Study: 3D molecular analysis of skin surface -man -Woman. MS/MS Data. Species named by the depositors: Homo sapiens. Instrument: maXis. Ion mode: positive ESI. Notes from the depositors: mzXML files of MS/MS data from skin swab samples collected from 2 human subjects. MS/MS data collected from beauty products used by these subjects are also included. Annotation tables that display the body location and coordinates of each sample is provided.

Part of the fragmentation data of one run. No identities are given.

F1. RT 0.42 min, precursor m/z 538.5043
m/z;INTENSITY
312.173;33.6
329.165;33.6
345.036;35.0
450.132;35.7
455.106;34.3
457.097;100.0
473.100;36.4
476.277;33.6
476.781;35.0
478.285;33.6
488.260;36.4
489.135;35.0
492.155;36.4
495.108;39.2
498.126;49.0
498.173;37.1
503.481;36.4
531.942;35.7

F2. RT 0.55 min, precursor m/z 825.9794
m/z;INTENSITY
190.873;59.3
197.890;55.8
218.186;52.3
256.932;54.6
266.884;100.0
337.908;55.8
339.916;53.5
359.901;57.0
378.874;55.8
460.903;53.5
461.899;58.1
483.837;65.1
538.728;55.8
561.939;59.3
582.911;62.8
583.920;61.6
596.670;54.6
822.007;83.7

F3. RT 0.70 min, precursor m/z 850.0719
m/z;INTENSITY
244.876;16.3
289.912;17.6
346.927;18.4
382.691;19.3
527.019;20.9
619.260;18.0
722.275;19.7
733.642;16.3
742.655;18.0
745.765;19.7
771.543;27.2
772.146;20.1
802.858;16.7
804.309;23.4
807.995;100.0
808.796;23.0
808.985;25.1
810.008;26.0

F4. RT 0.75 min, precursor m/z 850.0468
m/z;INTENSITY
246.865;22.2
254.917;21.7
264.871;19.0
509.722;48.7
743.398;22.2
745.564;19.6
748.561;26.5
748.621;23.3
770.913;27.0
791.521;23.3
805.546;20.1
808.004;100.0
809.989;19.0
816.591;31.2
817.371;20.6
826.482;27.0
826.659;21.7
850.044;75.1

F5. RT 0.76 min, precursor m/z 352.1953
m/z;INTENSITY
177.939;37.7
190.876;43.4
232.854;50.0
268.099;65.6
280.819;45.1
294.921;39.4
296.872;41.8
305.332;38.5
308.895;41.0
308.931;46.7
310.353;41.8
311.167;99.2
324.883;52.4
325.367;43.4
327.160;49.2
329.173;100.0
329.205;41.8
332.198;40.2

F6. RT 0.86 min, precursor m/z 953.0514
m/z;INTENSITY
200.880;28.9
202.876;33.1
246.860;30.3
310.897;33.8
497.120;29.6
627.971;38.7
732.434;31.0
756.066;26.8
771.681;29.6
837.957;33.8
866.539;31.0
871.949;30.3
877.228;31.0
877.983;38.0
880.815;32.4
911.723;45.1
922.009;100.0
942.540;32.4

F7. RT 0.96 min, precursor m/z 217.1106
m/z;INTENSITY
77.065;50.0
113.961;100.0
114.966;78.1
115.980;46.9
116.128;53.1
118.956;52.1
125.965;56.2
127.122;52.1
146.952;46.9
147.914;49.0
154.990;63.5
159.970;86.5
177.011;58.3
183.987;46.9
190.874;42.7
204.085;42.7
215.081;42.7
217.107;84.4

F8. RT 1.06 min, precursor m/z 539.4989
m/z;INTENSITY
297.823;54.9
309.160;89.0
320.724;56.1
384.390;54.9
397.730;61.5
437.346;60.4
457.094;98.9
458.094;89.0
469.090;70.3
473.519;75.8
475.113;64.8
484.249;64.8
495.325;62.6
496.708;63.7
498.122;100.0
499.101;54.9
510.008;54.9
519.014;65.9

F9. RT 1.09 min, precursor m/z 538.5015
m/z;INTENSITY
249.004;46.9
360.758;46.9
392.787;52.1
457.088;72.5
457.730;67.3
458.083;70.4
468.194;53.1
472.125;55.1
475.105;100.0
477.137;46.9
498.116;82.7
498.493;49.0
499.126;51.0
500.770;63.3
505.139;46.9
510.006;54.1
517.989;49.0
526.918;52.1

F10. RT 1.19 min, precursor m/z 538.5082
m/z;INTENSITY
119.110;39.4
220.024;34.3
244.863;32.1
262.957;35.0
310.146;32.1
311.174;37.2
382.816;35.0
434.699;31.4
443.138;31.4
454.682;35.8
458.134;35.8
462.746;36.5
473.129;39.4
475.102;100.0
476.107;37.2
493.135;32.1
501.269;37.2
526.994;41.6

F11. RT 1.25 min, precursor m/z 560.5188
m/z;INTENSITY
397.810;27.4
468.397;30.1
489.158;24.2
507.603;25.3
519.486;29.0
519.976;23.1
521.424;23.7
527.487;22.0
527.728;24.2
527.988;43.6
536.498;100.0
536.995;22.6
538.985;30.1
540.009;30.6
543.362;32.3
548.006;26.3
549.512;22.6
549.983;23.1

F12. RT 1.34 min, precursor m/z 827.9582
m/z;INTENSITY
264.878;11.9
305.896;10.9
361.784;11.4
370.880;11.9
647.643;12.9
664.637;10.9
673.459;13.7
675.869;11.7
694.952;10.7
715.201;12.4
720.624;11.4
723.961;13.4
728.498;13.4
755.077;12.9
758.279;10.9
821.615;14.2
825.966;100.0
827.964;49.2

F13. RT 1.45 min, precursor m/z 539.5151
m/z;INTENSITY
343.810;53.7
401.099;61.0
450.879;51.6
454.814;51.6
457.101;100.0
472.043;47.4
473.008;54.7
475.103;94.7
477.105;76.9
477.163;58.9
480.508;71.6
498.121;65.3
500.993;55.8
502.092;45.3
503.254;63.1
509.307;52.6
526.996;49.5
529.493;57.9

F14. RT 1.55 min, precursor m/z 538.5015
m/z;INTENSITY
92.111;38.9
200.880;41.6
202.873;38.1
247.865;37.2
280.872;37.2
323.918;38.1
383.100;69.9
395.891;38.9
417.232;40.7
445.781;53.1
475.096;100.0
480.726;42.5
486.805;44.2
494.719;38.1
496.167;42.5
498.116;58.4
500.761;57.5
517.158;38.9

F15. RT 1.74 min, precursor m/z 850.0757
m/z;INTENSITY
366.934;21.4
470.911;29.1
489.051;20.9
627.717;26.9
641.705;22.0
654.115;22.0
657.713;28.6
730.281;33.0
737.024;22.0
742.355;29.7
761.646;32.4
765.110;24.2
783.428;35.7
784.425;29.7
807.995;100.0
809.019;31.3
822.544;28.0
847.958;23.6

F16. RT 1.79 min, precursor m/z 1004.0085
m/z;INTENSITY
305.930;20.1
605.583;15.6
721.616;15.6
738.754;13.3
782.186;14.6
819.544;18.5
819.664;17.5
871.320;16.9
875.495;16.6
899.774;14.3
914.964;21.1
916.138;17.2
943.990;100.0
944.094;14.9
945.006;32.2
959.027;14.0
962.710;17.5
973.024;17.5

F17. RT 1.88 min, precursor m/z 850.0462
m/z;INTENSITY
236.175;31.2
318.824;37.0
501.464;30.5
509.015;36.4
630.122;36.4
738.035;31.8
738.143;35.1
755.704;33.1
759.972;30.5
776.547;29.9
784.146;31.8
806.262;30.5
808.002;97.4
809.007;58.4
817.859;30.5
832.700;31.8
847.988;37.0
850.053;100.0

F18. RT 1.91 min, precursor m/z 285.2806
m/z;INTENSITY
97.067;22.1
99.121;23.4
140.002;23.4
159.857;21.2
198.969;23.4
199.089;21.2
213.854;24.3
217.020;19.8
243.224;21.6
245.882;27.9
246.867;71.2
247.858;22.1
248.865;34.2
261.977;24.3
264.874;43.7
265.928;23.0
275.891;23.9
285.277;100.0

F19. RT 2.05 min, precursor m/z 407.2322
m/z;INTENSITY
220.889;39.8
261.784;38.2
264.877;36.6
274.805;43.1
275.283;37.4
278.117;43.9
286.792;52.8
294.796;65.9
318.794;43.1
320.784;100.0
336.803;51.2
340.808;44.7
346.945;38.2
350.971;50.4
351.173;38.2
353.901;42.3
362.840;45.5
390.080;39.8

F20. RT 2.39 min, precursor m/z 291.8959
m/z;INTENSITY
125.146;40.7
127.048;41.7
140.044;49.1
150.994;40.7
160.133;100.0
179.076;48.1
199.862;42.6
212.886;53.7
245.874;41.7
250.976;71.3
258.033;52.8
260.090;57.4
273.003;44.4
273.214;82.4
275.059;56.5
280.922;44.4
289.915;49.1
290.219;45.4

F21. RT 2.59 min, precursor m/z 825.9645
m/z;INTENSITY
261.224;19.5
426.715;15.2
438.999;15.2
509.895;14.3
593.005;19.2
594.964;15.5
616.375;15.2
643.540;16.0
693.951;18.1
697.703;18.7
702.642;15.5
728.808;16.9
730.066;17.2
762.893;17.2
764.812;14.3
787.013;14.9
822.983;17.8
825.962;100.0

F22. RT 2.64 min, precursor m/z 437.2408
m/z;INTENSITY
111.876;25.5
185.861;25.0
269.875;34.0
308.141;25.0
309.156;27.7
310.142;29.2
325.216;26.1
335.801;25.5
348.054;28.2
354.882;26.6
356.326;34.6
371.331;24.5
398.194;25.0
410.342;27.7
410.854;27.1
417.219;25.5
428.955;37.2
437.236;100.0

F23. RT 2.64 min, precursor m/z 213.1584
m/z;INTENSITY
113.965;45.4
125.996;46.3
126.067;46.3
128.106;43.5
151.941;38.0
154.974;43.5
168.997;50.0
169.061;42.6
172.115;36.1
183.873;42.6
185.926;44.4
193.086;38.9
194.964;46.3
196.124;38.9
211.097;39.8
211.141;100.0
211.173;44.4
213.156;74.1

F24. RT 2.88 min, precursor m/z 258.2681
m/z;INTENSITY
97.967;69.3
127.115;62.7
141.991;68.0
173.964;65.3
175.170;73.3
205.925;61.3
208.061;61.3
210.075;62.7
217.932;80.0
217.953;60.0
219.092;70.7
224.053;69.3
227.954;78.7
238.045;62.7
238.994;65.3
239.151;68.0
240.199;61.3
243.122;100.0

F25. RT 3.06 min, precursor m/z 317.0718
m/z;INTENSITY
91.052;53.1
193.851;50.0
214.046;66.7
225.029;60.4
236.977;47.9
243.028;76.0
244.029;54.2
245.031;56.2
245.957;49.0
246.750;54.2
253.008;99.0
255.037;47.9
261.048;63.5
263.051;47.9
267.908;54.2
297.040;47.9
299.060;100.0
308.913;54.2

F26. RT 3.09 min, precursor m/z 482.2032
m/z;INTENSITY
131.948;56.0
137.063;100.0
151.039;49.0
221.967;53.0
236.200;58.0
265.079;57.0
279.922;53.0
281.098;53.0
315.128;50.0
327.125;68.0
415.875;55.0
419.152;51.0
428.044;59.0
436.854;67.0
441.233;50.0
447.521;52.0
462.069;53.0
468.753;61.0

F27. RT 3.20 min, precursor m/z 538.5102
m/z;INTENSITY
174.994;52.9
261.056;47.1
277.062;47.1
317.705;53.9
361.412;47.1
369.312;56.7
390.822;46.1
414.938;48.1
422.205;67.3
426.090;48.1
447.828;62.5
464.549;56.7
473.100;51.9
480.982;59.6
484.160;46.1
510.001;100.0
510.510;51.9
536.406;52.9

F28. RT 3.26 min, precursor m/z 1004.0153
m/z;INTENSITY
284.955;22.4
361.034;17.9
395.174;19.5
491.513;16.3
513.185;17.6
569.387;17.6
582.410;18.2
697.308;18.8
745.220;21.1
776.213;17.6
791.474;17.2
920.286;16.3
922.005;21.1
937.376;16.3
943.987;100.0
944.991;17.2
946.489;16.0
956.926;16.3

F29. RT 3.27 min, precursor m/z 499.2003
m/z;INTENSITY
133.930;71.0
171.060;95.7
182.053;76.9
217.921;100.0
234.969;76.9
235.042;63.8
246.919;69.6
298.196;63.8
371.426;66.7
383.021;76.9
411.475;66.7
416.841;66.7
428.147;78.3
441.295;68.1
443.673;68.1
457.231;65.2
463.070;68.1
472.020;66.7

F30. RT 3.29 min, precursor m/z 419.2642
m/z;INTENSITY
133.087;51.2
329.854;40.9
333.156;62.2
337.184;49.6
339.195;100.0
354.180;40.2
363.203;53.6
364.232;43.3
375.244;48.0
380.227;95.3
389.054;50.4
394.012;42.5
397.131;41.7
398.242;70.1
401.193;40.9
417.150;63.0
417.239;48.0
417.244;48.0
